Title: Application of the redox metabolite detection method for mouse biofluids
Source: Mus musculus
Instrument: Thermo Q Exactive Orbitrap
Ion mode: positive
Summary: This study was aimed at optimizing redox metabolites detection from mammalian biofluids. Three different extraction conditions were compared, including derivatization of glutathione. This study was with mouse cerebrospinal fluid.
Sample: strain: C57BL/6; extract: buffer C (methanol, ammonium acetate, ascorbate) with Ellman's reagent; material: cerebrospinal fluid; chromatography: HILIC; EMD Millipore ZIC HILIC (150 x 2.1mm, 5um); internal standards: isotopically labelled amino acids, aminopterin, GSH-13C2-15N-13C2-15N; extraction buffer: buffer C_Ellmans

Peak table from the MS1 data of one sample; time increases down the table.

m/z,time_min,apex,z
298.922,19.70,1.8e4,-
526.883,19.73,1.2e5,-
548.865,19.73,1.1e5,-
645.810,19.73,8.2e4,-
689.773,19.73,5.1e4,-
170.950,19.73,4.4e4,-
868.727,19.73,2.7e4,-
594.801,19.75,1.2e5,-
844.774,19.75,1.1e5,-
667.793,19.75,1.1e5,-
802.783,19.75,1.1e5,-
623.828,19.75,9.2e4,-
751.774,19.75,8.7e4,-
466.841,19.75,8.7e4,-
870.702,19.75,8.2e4,-
709.783,19.75,8.2e4,-
833.784,19.75,7.5e4,-
815.747,19.75,7.0e4,-
910.722,19.75,7.0e4,-
678.769,19.75,6.9e4,-
866.723,19.75,5.1e4,-
477.846,19.75,4.8e4,-
274.894,19.75,4.6e4,-
699.794,19.75,4.4e4,-
908.746,19.75,4.4e4,-
448.850,19.75,4.0e4,-
497.855,19.75,3.8e4,-
136.076,19.75,2.4e4,-
772.283,19.75,2.1e4,-
718.802,19.78,9.8e4,-
749.801,19.78,8.8e4,-
643.837,19.78,7.0e4,-
866.756,19.78,6.6e4,-
612.837,19.78,6.6e4,-
888.738,19.78,4.9e4,-
895.783,19.78,4.1e4,-
393.863,19.78,4.0e4,-
647.780,19.78,3.2e4,-
923.682,19.78,2.3e4,-
137.025,19.78,1.9e4,-
784.739,19.80,3.7e4,-
853.791,19.83,3.3e4,-
195.138,19.83,2.5e4,-
708.311,19.83,2.3e4,-
280.104,19.83,2.1e4,-
822.792,19.85,1.1e5,-
488.838,19.85,6.3e4,-
128.993,19.85,6.0e4,-
877.746,19.85,5.9e4,-
519.822,19.85,5.7e4,-
950.736,19.85,5.6e4,-
859.709,19.85,5.2e4,-
884.791,19.85,3.9e4,-
150.121,19.85,2.5e4,-
727.819,19.88,5.0e4,-
215.164,19.88,2.5e4,-
606.293,19.88,2.4e4,-
590.806,19.90,3.0e4,-
941.719,19.90,2.0e4,-
572.820,19.93,3.6e4,-
943.688,19.93,2.2e4,-
112.039,19.93,2.0e4,-
126.091,19.93,1.9e4,-
921.710,19.95,2.0e4,-
584.797,19.98,3.6e4,-
679.770,19.98,2.3e4,-
316.904,19.98,2.0e4,-
139.050,20.01,4.7e4,-
228.006,20.01,2.8e4,-
75.093,20.01,2.1e4,-
586.784,20.03,4.1e4,-
602.785,20.03,2.4e4,-
664.786,20.03,2.3e4,-
214.032,20.03,2.2e4,-
167.081,20.03,2.0e4,-
637.778,20.06,3.6e4,-
676.770,20.06,3.0e4,-
201.160,20.06,2.3e4,-
633.783,20.06,2.1e4,-
496.820,20.06,1.8e4,-
482.404,20.06,1.7e4,-
546.793,20.08,4.4e4,-
358.880,20.08,3.6e4,-
549.804,20.08,3.0e4,-
780.710,20.08,2.2e4,-
834.720,20.08,2.0e4,-
652.759,20.11,4.8e4,-
464.843,20.11,2.9e4,-
620.435,20.11,2.0e4,-
674.746,20.13,3.9e4,-
454.842,20.13,3.1e4,-
436.840,20.13,2.8e4,-
129.091,20.13,2.1e4,-
500.817,20.13,2.0e4,-
137.096,20.13,1.9e4,-
180.102,20.13,1.9e4,-
502.812,20.16,8.1e4,-
608.776,20.16,4.3e4,-
524.819,20.16,2.7e4,-
306.902,20.16,2.0e4,-
